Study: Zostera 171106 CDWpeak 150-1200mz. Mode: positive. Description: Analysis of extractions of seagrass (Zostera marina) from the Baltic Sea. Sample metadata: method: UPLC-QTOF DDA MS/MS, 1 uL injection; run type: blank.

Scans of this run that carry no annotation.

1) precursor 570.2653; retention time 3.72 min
169.0122: 63.7
293.9751: 42.4
361.9435: 42.4
394.1987: 40.9
406.3835: 53.1
428.8311: 40.9
442.9505: 42.4
446.8675: 45.5
465.0000: 100.0
479.4749: 36.4
505.5547: 53.1
510.8597: 36.4

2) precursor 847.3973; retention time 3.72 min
594.6650: 85.7
605.8285: 100.0
746.7006: 98.0

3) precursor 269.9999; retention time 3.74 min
188.9751: 37.2
189.1571: 13.5
189.9705: 100.0
189.9857: 19.4
190.9840: 12.0
191.9687: 29.2
199.1212: 15.1
228.0385: 26.5
229.0188: 34.8
229.0401: 14.8
231.0159: 17.4
231.0906: 15.7
231.9758: 12.9
259.7893: 13.5

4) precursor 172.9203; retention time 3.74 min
152.0877: 3.4
154.1965: 2.9
155.1054: 7.3
155.9749: 7.9
156.0302: 2.6
156.9609: 4.4
158.0012: 100.0
159.0034: 2.9

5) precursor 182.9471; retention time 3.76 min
155.0835: 100.0
165.9266: 64.2
170.0893: 86.6

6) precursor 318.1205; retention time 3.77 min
161.1012: 22.3
183.9732: 20.2
197.0248: 27.2
199.1339: 100.0
236.8367: 72.3
236.8460: 42.5
238.8324: 19.3
255.0705: 17.1
258.8672: 16.6
279.0865: 26.3
279.1180: 16.8
300.2158: 18.8
301.0728: 18.4
303.3087: 28.0

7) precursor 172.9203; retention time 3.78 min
151.0187: 6.3
154.9749: 5.9
156.9607: 12.9
158.0025: 100.0
158.0964: 8.1
158.9610: 8.6
159.1054: 5.7
160.0576: 9.7

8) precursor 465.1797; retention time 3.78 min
242.2281: 5.6
259.8123: 4.6
321.9391: 5.7
326.2522: 4.6
348.9830: 5.1
352.8442: 5.0
376.9466: 6.4
376.9981: 4.8
382.0179: 5.6
393.1171: 4.4
440.8139: 6.1
446.2021: 5.3
447.2226: 100.0
448.2357: 5.0

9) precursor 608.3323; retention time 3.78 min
221.0892: 39.7
229.1514: 36.8
252.1629: 39.7
298.8130: 36.8
337.0699: 44.1
349.1916: 55.9
355.0734: 45.6
379.9023: 61.8
456.8222: 39.7
472.0147: 64.7
498.3880: 100.0
499.1927: 38.2
504.9322: 38.2
604.2175: 39.7

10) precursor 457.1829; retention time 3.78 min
151.1007: 62.1
167.0887: 48.3
253.9161: 65.5
288.8423: 48.3
324.1968: 55.2
327.0182: 51.7
331.1828: 58.7
335.9875: 50.0
342.2265: 50.0
352.9480: 56.9
353.1653: 53.5
366.1328: 46.6
372.9971: 48.3
439.2132: 100.0

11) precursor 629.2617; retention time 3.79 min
200.0962: 51.6
273.1630: 45.2
300.1040: 50.0
371.0219: 83.9
380.6921: 40.3
396.9094: 46.8
403.9000: 41.9
441.3467: 64.6
454.2134: 53.3
462.8873: 40.3
570.3137: 66.2
570.3289: 74.9
614.3677: 50.0
616.1876: 100.0

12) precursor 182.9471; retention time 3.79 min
155.0865: 92.7
173.1669: 56.1
178.9944: 100.0

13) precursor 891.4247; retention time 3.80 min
378.4030: 81.8
441.3751: 97.0
456.9858: 60.6
505.5393: 63.6
561.8582: 91.0
582.8274: 78.8
590.0990: 87.9
716.2217: 60.6
751.0041: 60.6
758.0831: 72.7
777.4257: 66.7
783.5588: 100.0
787.0878: 81.8
876.7650: 94.0

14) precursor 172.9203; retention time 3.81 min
154.0494: 4.0
154.9683: 7.1
155.0710: 3.6
155.9739: 5.9
156.9657: 4.5
157.0861: 5.3
157.9938: 16.2
158.0044: 100.0
159.0997: 5.3

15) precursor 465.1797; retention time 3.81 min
275.9902: 3.1
284.0952: 3.4
331.1711: 4.0
376.9854: 3.8
381.4262: 3.5
390.2127: 3.6
401.1563: 4.6
422.0679: 4.4
447.1920: 4.9
447.2199: 100.0
447.2739: 4.8
448.0341: 3.1
448.1458: 4.3
448.2237: 9.8

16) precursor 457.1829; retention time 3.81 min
151.1004: 60.7
187.0884: 51.8
253.0828: 50.0
281.8032: 58.9
287.1584: 82.1
334.9380: 51.8
349.1647: 50.0
360.7886: 82.1
362.1160: 50.0
371.1206: 60.7
383.7012: 51.8
395.1174: 78.6
405.2149: 92.9
407.2346: 100.0

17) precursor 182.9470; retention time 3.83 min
165.0918: 80.0
176.1239: 100.0

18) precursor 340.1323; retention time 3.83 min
220.8642: 5.1
235.1078: 3.7
235.1213: 5.7
244.1041: 2.8
251.0939: 4.6
281.1172: 4.5
301.0766: 100.0
301.1241: 3.0
301.1387: 17.6
301.1493: 11.4
302.0714: 9.0
302.0853: 12.3
322.3258: 3.4
323.3243: 3.0

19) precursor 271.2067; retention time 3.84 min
186.1964: 50.6
186.2037: 16.5
187.1974: 13.3
189.9731: 100.0
191.9507: 8.9
191.9735: 23.4
193.1437: 12.5
212.0110: 12.1
212.1784: 76.7
229.0665: 60.2
229.9867: 10.1
231.0221: 11.3
233.0078: 11.4
233.0464: 11.9

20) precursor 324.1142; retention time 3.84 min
173.0726: 7.0
219.1147: 8.4
221.0969: 62.5
237.0899: 100.0
238.0963: 13.4
244.0423: 7.8
249.0936: 13.5
250.0960: 7.1
265.0861: 46.4
265.1171: 9.1
267.1054: 21.6
268.1091: 8.8
285.1005: 46.8
285.1716: 15.4

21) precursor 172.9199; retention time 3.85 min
154.0587: 6.7
154.1566: 3.8
155.9689: 4.1
156.0459: 4.2
157.9970: 36.5
158.0052: 100.0
158.9580: 10.5
159.0037: 4.2
159.0132: 4.5
159.1009: 4.2

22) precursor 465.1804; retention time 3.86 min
173.9655: 5.9
234.1104: 6.4
343.0232: 5.8
343.7273: 4.6
366.9951: 5.8
374.1621: 5.3
385.1522: 4.8
392.1945: 8.6
426.2455: 5.8
428.2262: 6.8
447.2235: 100.0
448.1513: 5.2
448.2362: 4.8
465.1862: 7.3

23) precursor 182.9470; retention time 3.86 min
155.0898: 100.0

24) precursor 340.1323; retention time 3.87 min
177.1127: 4.1
177.1217: 5.7
223.0519: 2.4
260.8838: 2.6
267.1862: 2.4
281.1153: 4.3
283.0354: 2.5
301.0752: 100.0
301.1319: 5.8
301.1415: 17.7
302.0775: 12.4
304.2976: 5.0
306.1368: 3.3
322.3174: 4.2

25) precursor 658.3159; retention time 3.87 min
253.1444: 53.4
283.1754: 65.5
356.0545: 44.8
379.0314: 43.1
384.1690: 39.7
403.8311: 100.0
408.0678: 46.6
426.0837: 41.4
430.2916: 50.0
432.2063: 63.8
487.0225: 41.4
600.3176: 41.4
626.4016: 48.3
639.2999: 39.7

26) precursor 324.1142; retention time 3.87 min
193.0979: 9.9
197.0486: 8.8
209.0898: 8.5
237.0881: 76.8
265.0859: 100.0
265.1242: 12.6
266.0939: 32.6
266.8844: 12.4
267.1015: 14.7
282.1308: 8.5
285.0901: 10.5
285.1039: 81.8
285.1658: 14.4
286.0991: 14.0

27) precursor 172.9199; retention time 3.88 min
153.0564: 7.7
155.1428: 3.8
155.9684: 5.8
156.1116: 5.0
156.9713: 5.8
157.9994: 100.0
158.0063: 33.4
158.9534: 5.8
164.0600: 6.1
169.8284: 5.8

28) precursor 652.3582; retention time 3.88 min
226.0351: 57.4
249.1120: 72.2
254.1495: 62.9
277.8374: 100.0
280.8385: 55.6
291.0972: 51.9
378.9955: 61.1
445.1644: 55.6
494.7790: 50.0
543.9749: 50.0
572.7538: 57.4
589.3430: 61.1
616.7380: 51.9
652.3671: 51.9

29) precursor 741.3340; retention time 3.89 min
174.0166: 41.0
307.1849: 73.8
329.7698: 36.1
332.9811: 42.6
337.1611: 37.7
375.1390: 41.0
405.0380: 39.3
407.3091: 42.6
422.9052: 57.4
451.0531: 100.0
451.2196: 44.3
519.9092: 63.9
581.7523: 67.2
585.2595: 42.6

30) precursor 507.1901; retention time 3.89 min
221.0858: 5.7
230.0302: 6.1
243.1249: 4.7
287.8604: 4.7
333.0170: 5.3
358.7924: 6.4
418.4526: 5.6
461.1773: 6.2
480.2601: 5.6
491.2411: 100.0
491.2608: 59.7
492.2471: 15.7
501.6623: 6.7
507.1946: 7.5
